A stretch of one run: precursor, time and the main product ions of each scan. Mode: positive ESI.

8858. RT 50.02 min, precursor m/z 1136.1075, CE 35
371.271 51
613.328 37
977.878 61
979.647 99
1062.193 100

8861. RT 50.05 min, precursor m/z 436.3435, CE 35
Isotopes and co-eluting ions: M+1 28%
149.048 3
278.783 2
390.925 100
391.916 6
393.899 3
394.930 4
417.672 3

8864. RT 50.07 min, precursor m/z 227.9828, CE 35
186.946 100
211.094 2

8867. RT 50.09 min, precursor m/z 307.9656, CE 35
165.130 16
187.200 10
251.268 22
261.040 33
263.079 14
265.921 100
266.912 61
268.023 21
271.303 19
286.357 13
288.181 21
289.180 64
290.148 27
291.224 40

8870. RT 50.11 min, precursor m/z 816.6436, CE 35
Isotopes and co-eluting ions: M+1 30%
355.113 10
375.201 21
689.442 9
769.385 24
770.260 10
771.039 27
771.856 12
778.220 8
780.686 12
792.744 9
797.340 26
798.494 11
799.185 100
800.147 28

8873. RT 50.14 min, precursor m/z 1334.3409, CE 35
794.396 29
823.860 26
943.220 57
1083.887 25
1138.378 25
1148.011 65
1184.114 30
1220.417 46
1235.128 63
1240.446 82
1274.107 23
1278.257 32
1282.166 40
1287.336 100

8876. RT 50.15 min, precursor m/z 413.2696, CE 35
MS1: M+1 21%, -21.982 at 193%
171.030 9
189.061 13
301.119 100
302.198 20
312.244 4
367.155 15
368.148 5
371.166 5
371.981 4
383.224 5
391.483 4
395.461 4
396.245 5
404.210 4

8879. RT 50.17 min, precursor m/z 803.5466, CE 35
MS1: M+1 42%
413.282 100
784.996 4

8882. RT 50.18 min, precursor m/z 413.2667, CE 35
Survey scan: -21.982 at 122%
171.061 8
189.053 12
301.150 100
302.258 9
312.349 2
366.317 3
367.148 7
393.244 2
394.158 6
395.338 4
396.312 2
403.489 2

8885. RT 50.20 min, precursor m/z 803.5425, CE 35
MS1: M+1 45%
413.310 100
785.340 4
786.407 2

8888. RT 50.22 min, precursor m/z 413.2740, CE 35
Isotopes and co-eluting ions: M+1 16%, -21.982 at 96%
171.063 10
189.061 15
301.178 100
302.165 21
323.714 4
366.092 6
367.148 7
368.139 4
376.396 4
390.862 4
392.863 5
394.200 6
395.237 10
396.232 6

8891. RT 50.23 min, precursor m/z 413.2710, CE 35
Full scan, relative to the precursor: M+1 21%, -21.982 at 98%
171.070 8
189.104 8
301.079 100
302.165 16
367.117 7
368.226 3
371.148 3
372.204 3
383.273 4
389.927 3
393.281 3
394.163 4
395.065 4
403.060 4

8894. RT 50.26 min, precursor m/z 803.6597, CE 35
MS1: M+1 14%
413.266 100
414.372 5

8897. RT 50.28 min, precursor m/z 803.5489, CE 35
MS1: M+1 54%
413.266 100

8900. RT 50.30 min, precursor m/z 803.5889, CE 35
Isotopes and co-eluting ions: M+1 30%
413.273 100

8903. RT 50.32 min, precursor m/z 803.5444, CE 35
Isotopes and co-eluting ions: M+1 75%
301.187 2
413.221 100
785.203 2

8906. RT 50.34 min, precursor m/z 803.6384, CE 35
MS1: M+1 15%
413.234 100

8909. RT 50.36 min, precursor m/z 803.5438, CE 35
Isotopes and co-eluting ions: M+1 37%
413.304 100
414.324 8

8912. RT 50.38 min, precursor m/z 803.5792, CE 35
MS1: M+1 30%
301.238 2
413.280 100
414.264 7
785.963 2

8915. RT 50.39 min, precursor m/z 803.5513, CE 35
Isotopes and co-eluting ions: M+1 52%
413.271 100
414.298 4

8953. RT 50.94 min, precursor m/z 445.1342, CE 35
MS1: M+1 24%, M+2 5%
341.006 19
342.157 5
358.858 2
428.912 100
430.044 35

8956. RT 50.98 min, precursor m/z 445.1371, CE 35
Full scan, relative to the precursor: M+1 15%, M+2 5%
341.002 16
428.951 100
429.957 11

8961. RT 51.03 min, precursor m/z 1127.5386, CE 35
613.929 100
847.416 75
1125.517 19

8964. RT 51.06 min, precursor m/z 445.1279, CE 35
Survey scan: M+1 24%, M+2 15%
243.112 2
341.012 10
342.045 5
428.962 100
430.076 28

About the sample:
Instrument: LTQ-FT (Thermo Fisher Scientific)
Sample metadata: blank injection
Project: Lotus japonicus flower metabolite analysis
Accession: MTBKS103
